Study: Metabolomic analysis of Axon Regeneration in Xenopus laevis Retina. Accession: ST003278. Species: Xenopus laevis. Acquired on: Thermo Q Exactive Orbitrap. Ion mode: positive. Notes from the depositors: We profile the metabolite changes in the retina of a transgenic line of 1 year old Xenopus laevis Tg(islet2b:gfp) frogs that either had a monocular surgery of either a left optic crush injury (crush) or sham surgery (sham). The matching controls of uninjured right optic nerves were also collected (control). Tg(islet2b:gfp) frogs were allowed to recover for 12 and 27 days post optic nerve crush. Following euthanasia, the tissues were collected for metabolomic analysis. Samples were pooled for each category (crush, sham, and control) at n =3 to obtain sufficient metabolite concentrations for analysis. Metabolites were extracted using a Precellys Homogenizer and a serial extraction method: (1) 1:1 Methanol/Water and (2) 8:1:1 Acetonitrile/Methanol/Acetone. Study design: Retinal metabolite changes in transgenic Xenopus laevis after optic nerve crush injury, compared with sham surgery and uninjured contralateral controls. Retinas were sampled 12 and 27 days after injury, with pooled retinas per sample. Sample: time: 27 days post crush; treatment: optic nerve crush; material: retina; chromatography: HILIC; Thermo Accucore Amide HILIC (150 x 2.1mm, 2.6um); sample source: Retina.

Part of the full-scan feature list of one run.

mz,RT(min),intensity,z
184.1693,2.33,1.6e5,-
428.3726,2.33,1.6e5,-
157.1698,2.33,1.6e5,-
414.3359,2.33,1.6e5,-
216.1955,2.33,1.6e5,-
356.3154,2.33,1.6e5,-
172.1330,2.33,1.6e5,-
214.2162,2.33,1.5e5,-
204.1955,2.33,1.5e5,-
173.0782,2.33,1.5e5,-
158.9639,2.33,1.5e5,-
143.1178,2.33,1.5e5,-
228.1955,2.33,1.5e5,-
303.1199,2.33,1.5e5,-
242.2838,2.33,1.5e5,-
156.1381,2.33,1.4e5,-
285.2895,2.33,1.4e5,-
222.1697,2.33,1.4e5,-
479.3584,2.33,1.4e5,-
443.3336,2.33,1.4e5,-
130.1226,2.33,1.4e5,-
482.4041,2.33,1.4e5,-
673.3395,2.33,1.4e5,-
432.2373,2.33,1.4e5,-
310.2734,2.33,1.4e5,-
570.4566,2.33,1.3e5,-
796.5402,2.33,1.3e5,1
473.2637,2.33,1.3e5,-
194.1286,2.33,1.3e5,-
669.4169,2.33,1.3e5,-
398.2406,2.33,1.3e5,-
115.1231,2.33,1.3e5,-
444.3308,2.33,1.3e5,-
81.9884,2.33,1.3e5,-
242.2474,2.33,1.3e5,-
340.3204,2.33,1.3e5,-
202.1435,2.33,1.3e5,-
183.1490,2.33,1.3e5,-
79.9902,2.51,8.4e5,-
304.2992,2.51,8.4e5,1
298.3098,2.51,8.0e5,1
324.1504,2.51,7.2e5,1
360.3616,2.51,6.7e5,1
352.1816,2.51,6.3e5,1
168.1128,2.51,5.8e5,1
348.2095,2.51,5.6e5,1
282.3149,2.51,5.5e5,1
97.0764,2.51,5.4e5,-
391.1923,2.51,4.9e5,1
256.2993,2.51,4.8e5,1
205.0790,2.51,3.0e5,1
273.1666,2.51,2.9e5,-
202.1798,2.51,2.9e5,1
141.1020,2.51,2.8e5,-
336.2364,2.51,2.8e5,-
272.2577,2.51,2.7e5,1
389.1767,2.51,2.7e5,-
272.1850,2.51,2.6e5,-
182.1285,2.51,2.5e5,-
85.0765,2.51,2.4e5,-
368.4243,2.51,2.3e5,1
136.1119,2.51,2.3e5,-
87.0921,2.51,2.2e5,-
178.1336,2.51,2.0e5,-
224.1752,2.51,2.0e5,-
198.0974,2.51,1.9e5,-
169.1332,2.51,1.9e5,-
346.3096,2.51,1.9e5,1
118.0863,2.51,1.9e5,-
296.2942,2.51,1.8e5,1
495.0894,2.51,1.7e5,1
133.0759,2.51,1.7e5,-
123.0791,2.51,1.7e5,-
359.2217,2.51,1.6e5,-
81.0452,2.51,1.6e5,-
121.0163,2.51,1.6e5,-
312.2889,2.51,1.5e5,-
100.1124,2.51,1.5e5,-
641.3647,2.51,1.4e5,1
127.1229,2.51,1.4e5,-
308.2424,2.51,1.3e5,-
212.1488,2.51,1.3e5,-
268.2111,2.51,1.3e5,-
146.1173,2.54,9.7e5,1
132.1018,2.54,6.4e5,1
102.1280,2.54,3.9e5,1
300.3254,2.54,3.0e5,1
95.0608,2.54,2.9e5,-
167.1540,2.54,2.3e5,-
118.1227,2.54,2.2e5,-
261.1303,2.54,1.3e5,-
160.1330,2.54,1.3e5,-
137.0455,2.56,1.1e6,-
144.9819,2.56,7.3e5,1
126.1277,2.56,6.6e5,1
125.1073,2.56,5.6e5,-
277.1134,2.56,5.4e5,1
576.4091,2.56,5.0e5,-
620.4353,2.56,4.6e5,1
139.1228,2.56,4.4e5,-
388.2530,2.56,4.1e5,1
168.1129,2.56,3.8e5,-
432.2792,2.56,3.7e5,1
664.4614,2.56,3.7e5,1
708.4875,2.56,3.2e5,1
141.1384,2.56,3.2e5,1
532.3830,2.56,3.2e5,1
344.2270,2.56,3.1e5,1
300.2009,2.56,3.0e5,-
520.3315,2.56,2.8e5,1
476.3055,2.56,2.8e5,1
387.0862,2.56,2.6e5,-
608.3839,2.56,2.6e5,-
279.0833,2.56,2.5e5,1
752.5138,2.56,2.4e5,1
182.1033,2.56,2.4e5,-
278.0665,2.56,2.3e5,-
217.1042,2.56,2.2e5,-
371.0913,2.56,2.2e5,-
564.3576,2.56,2.2e5,1
488.3571,2.56,2.2e5,-
130.1589,2.56,2.0e5,-
182.1900,2.56,1.9e5,-
652.4098,2.56,1.8e5,-
175.0014,2.56,1.8e5,-
405.0523,2.56,1.7e5,-
696.4357,2.56,1.6e5,1
305.1563,2.56,1.6e5,1
685.3907,2.56,1.5e5,-
178.0719,2.56,1.5e5,-
256.1748,2.56,1.5e5,-
219.1487,2.56,1.5e5,-
597.3387,2.56,1.5e5,1
159.0274,2.56,1.4e5,-
196.2056,2.56,1.4e5,-
331.2083,2.56,1.3e5,1
116.1071,2.56,1.3e5,-
324.1502,2.70,2.9e5,-
79.9902,2.70,1.3e5,-
279.0925,2.72,8.3e5,1
137.0455,2.72,5.7e5,1
337.1454,2.72,4.9e5,1
146.1172,2.72,3.1e5,1
298.3096,2.72,2.2e5,1
132.1017,2.72,2.1e5,-
182.1033,2.72,1.7e5,1
282.3147,2.72,1.5e5,1
102.0916,2.73,7.1e5,-
105.0425,2.73,6.5e5,-
88.1125,2.73,6.0e5,1
105.1105,2.73,3.6e5,1
102.1279,2.75,4.2e5,-
878.5669,2.86,3.3e5,1
324.1503,2.89,8.3e5,1
352.1815,2.89,7.6e5,1
316.2110,2.89,7.1e5,1
182.1033,2.89,6.9e5,1
126.1276,2.89,6.9e5,-
75.1003,2.89,4.1e5,-
130.1589,2.89,3.9e5,-
205.0790,2.89,3.8e5,1
300.2009,2.89,3.5e5,1
81.0452,2.89,2.7e5,-
256.1747,2.89,2.5e5,-
154.0720,2.89,2.4e5,-
346.2214,2.89,2.3e5,1
123.0790,2.89,2.3e5,-
144.1380,2.89,2.2e5,-
375.1611,2.89,2.2e5,-
195.0985,2.89,2.0e5,-
129.1021,2.89,2.0e5,-
336.2363,2.89,1.8e5,-
114.1278,2.89,1.8e5,-
212.1487,2.89,1.8e5,-
131.1177,2.89,1.6e5,-
133.0758,2.89,1.5e5,-
304.2990,2.91,1.1e6,1
79.9902,2.91,9.2e5,-
360.3614,2.91,8.4e5,1
282.3147,2.91,7.8e5,1
256.2991,2.91,7.5e5,1
87.1002,2.91,7.5e5,-
300.3253,2.91,5.5e5,1
277.1133,2.91,5.2e5,1
87.0921,2.91,4.7e5,-
273.1664,2.91,4.3e5,1
278.0664,2.91,4.1e5,2
217.1042,2.91,3.9e5,1
216.1953,2.91,3.0e5,1
346.3095,2.91,2.8e5,1
95.0607,2.91,2.8e5,-
348.2094,2.91,2.7e5,1
224.1752,2.91,2.6e5,1
368.4241,2.91,2.6e5,1
261.1302,2.91,2.5e5,-
296.2940,2.91,2.3e5,1
331.2082,2.91,2.3e5,1
597.3383,2.91,2.2e5,1
160.1329,2.91,2.2e5,-
641.3645,2.91,2.1e5,1
112.0951,2.91,2.1e5,-
553.3122,2.91,1.9e5,1
178.0720,2.91,1.9e5,-
121.0162,2.91,1.7e5,-
495.0893,2.91,1.7e5,1
685.3906,2.91,1.7e5,1
312.2887,2.91,1.7e5,-
342.3357,2.91,1.5e5,-
321.1301,2.91,1.5e5,-
453.2083,2.91,1.5e5,-
414.3354,2.91,1.4e5,1
115.1230,2.91,1.4e5,-
409.1823,2.91,1.4e5,-
219.1487,2.91,1.4e5,-
119.1179,2.91,1.4e5,-
203.1750,2.91,1.4e5,-
348.3250,2.91,1.3e5,-
268.2111,2.91,1.3e5,-
313.1976,2.91,1.3e5,-
188.1641,2.91,1.3e5,-
326.3772,2.91,1.3e5,-
405.0522,2.91,1.3e5,1
380.2128,2.94,1.2e6,1
125.1073,2.94,1.1e6,-
132.1017,2.94,1.0e6,1
391.1923,2.94,7.5e5,1
452.2663,2.94,7.2e5,1
153.1383,2.94,7.2e5,1
144.9819,2.94,7.1e5,-
141.1019,2.94,6.1e5,1
141.1383,2.94,5.2e5,1
171.1488,2.94,5.1e5,1
182.1284,2.94,4.9e5,1
576.4092,2.94,4.7e5,-
389.1766,2.94,4.3e5,1
169.1332,2.94,3.6e5,1
146.9800,2.94,3.6e5,-
167.1539,2.94,3.4e5,-
118.1227,2.94,3.4e5,-
124.0869,2.94,3.2e5,-
426.3567,2.94,3.0e5,1
488.3570,2.94,3.0e5,-
305.1562,2.94,2.9e5,1
127.1229,2.94,2.7e5,-
387.0861,2.94,2.6e5,-
279.0832,2.94,2.5e5,1
118.0863,2.94,2.3e5,-
193.1332,2.94,2.2e5,-
194.1284,2.94,2.1e5,-
202.1797,2.94,2.1e5,-
116.1070,2.94,2.1e5,-
308.2423,2.94,2.0e5,1
159.0274,2.94,1.9e5,-
240.1800,2.94,1.9e5,-
106.0653,2.94,1.8e5,-
136.1118,2.94,1.6e5,-
272.2576,2.94,1.5e5,-
113.1055,2.94,1.5e5,-
296.2424,2.94,1.5e5,-
272.1849,2.94,1.5e5,-
479.0944,2.94,1.5e5,-
230.1647,2.94,1.5e5,-
511.0842,2.94,1.5e5,1
318.2914,2.94,1.5e5,-
527.3102,2.94,1.5e5,-
114.1044,2.94,1.4e5,-
284.2060,2.94,1.4e5,-
251.1847,2.94,1.3e5,-
378.1971,2.94,1.3e5,-
312.3616,2.94,1.3e5,-
139.1227,2.96,5.1e5,-
344.2270,2.96,3.7e5,-
196.2056,2.96,2.3e5,1
806.5677,2.98,6.8e5,1
834.5990,2.98,4.3e5,-
804.5516,2.98,1.6e5,1
87.1003,3.03,9.6e5,-
100.1125,3.03,7.6e5,-
132.1018,3.03,7.0e5,-
85.0766,3.03,5.3e5,-
95.0608,3.03,3.7e5,-
239.2244,3.03,3.2e5,1
89.1159,3.03,2.2e5,-
103.1251,3.03,2.0e5,-
106.0654,3.03,1.9e5,-
160.1330,3.03,1.6e5,-
99.0921,3.03,1.6e5,-
101.1078,3.03,1.5e5,-
94.0656,3.03,1.4e5,-
144.9819,3.08,8.8e5,-
620.4355,3.08,6.3e5,1
758.5679,3.08,5.9e5,1
878.5674,3.08,5.3e5,1
664.4615,3.08,4.8e5,1
432.2794,3.08,4.7e5,1
388.2530,3.08,4.6e5,-
532.3832,3.08,4.5e5,1
476.3054,3.08,4.0e5,1
118.1227,3.08,3.9e5,-
708.4875,3.08,3.7e5,1
371.0914,3.08,3.5e5,1
520.3317,3.08,3.3e5,1
196.1441,3.08,3.2e5,-
182.1900,3.08,3.0e5,-
564.3577,3.08,2.7e5,1
752.5139,3.08,2.4e5,1
730.5363,3.08,2.3e5,-
786.5995,3.08,2.2e5,-
796.5402,3.08,2.2e5,1
577.4128,3.08,1.9e5,-
685.3911,3.08,1.6e5,-
118.0863,3.08,1.6e5,-
525.2871,3.08,1.5e5,-
326.2529,3.08,1.4e5,-
881.5872,3.08,1.4e5,1
226.9510,3.08,1.3e5,-
437.2347,3.08,1.3e5,-
834.5991,3.14,9.7e5,1
79.9902,3.14,7.3e5,-
282.3148,3.14,5.3e5,-
832.5833,3.14,4.4e5,1
300.3253,3.14,4.0e5,-
804.5519,3.14,3.2e5,1
880.5841,3.14,3.0e5,-
116.1071,3.14,2.1e5,-
780.5522,3.14,2.0e5,1
864.6206,3.14,1.7e5,1
296.2942,3.14,1.6e5,-
782.5681,3.14,1.5e5,-
342.3358,3.14,1.4e5,-
734.5688,3.15,1.8e5,1
105.0425,3.24,1.0e6,1
102.0916,3.24,7.1e5,1
88.1125,3.24,6.5e5,-
103.1313,3.24,6.1e5,-
83.0609,3.24,5.7e5,1
79.9902,3.24,2.7e5,-
97.0763,3.24,2.6e5,-
87.1002,3.24,2.0e5,-
95.0607,3.24,1.3e5,-
760.5836,3.29,9.9e5,1
332.3303,3.29,9.8e5,1
732.5521,3.29,8.9e5,1
279.0927,3.29,8.2e5,1
263.0883,3.29,6.0e5,1
285.3338,3.29,4.7e5,1
353.1444,3.29,4.7e5,1
144.9819,3.29,4.6e5,-
337.1455,3.29,4.4e5,1
298.3097,3.29,4.2e5,1
146.1173,3.29,4.2e5,-
168.1128,3.29,4.1e5,1
304.2991,3.29,3.8e5,1
114.1108,3.29,3.5e5,-
118.1227,3.29,3.2e5,-
132.1018,3.29,3.1e5,-
282.3149,3.29,2.8e5,1
137.0456,3.29,2.7e5,-
125.1073,3.29,2.6e5,-
277.1134,3.29,2.5e5,1
758.5679,3.29,2.5e5,1
360.3615,3.29,2.5e5,1
256.2992,3.29,2.4e5,1
146.9801,3.29,2.2e5,-
141.1020,3.29,2.1e5,-
391.1924,3.29,2.0e5,-
337.2397,3.29,2.0e5,1
324.1504,3.29,1.9e5,1
300.3254,3.29,1.8e5,1
380.2128,3.29,1.7e5,1
167.1540,3.29,1.7e5,-
141.1384,3.29,1.7e5,1
182.1285,3.29,1.5e5,-
273.1665,3.29,1.4e5,1
217.1042,3.29,1.4e5,-
226.9510,3.29,1.4e5,-
371.0914,3.29,1.3e5,1
352.1816,3.29,1.3e5,1
83.0609,3.34,5.5e5,-
158.1537,3.34,4.5e5,1
196.1441,3.34,3.1e5,1
87.1002,3.34,2.1e5,-
734.5696,3.34,1.8e5,-
746.6042,3.34,1.5e5,-
202.1796,3.40,1.5e5,-
732.5519,3.43,1.0e6,1
158.1536,3.43,9.6e5,1
79.9902,3.43,9.2e5,-
105.1105,3.43,8.5e5,-
298.3096,3.43,7.8e5,1
263.0882,3.43,7.6e5,1
353.1444,3.43,7.3e5,1
146.1172,3.43,7.0e5,1
304.2990,3.43,6.7e5,1
144.9818,3.43,5.9e5,-
806.5674,3.43,5.8e5,1
87.1002,3.43,5.2e5,-
282.3147,3.43,5.0e5,1
118.1226,3.43,4.7e5,-
256.2991,3.43,4.5e5,1
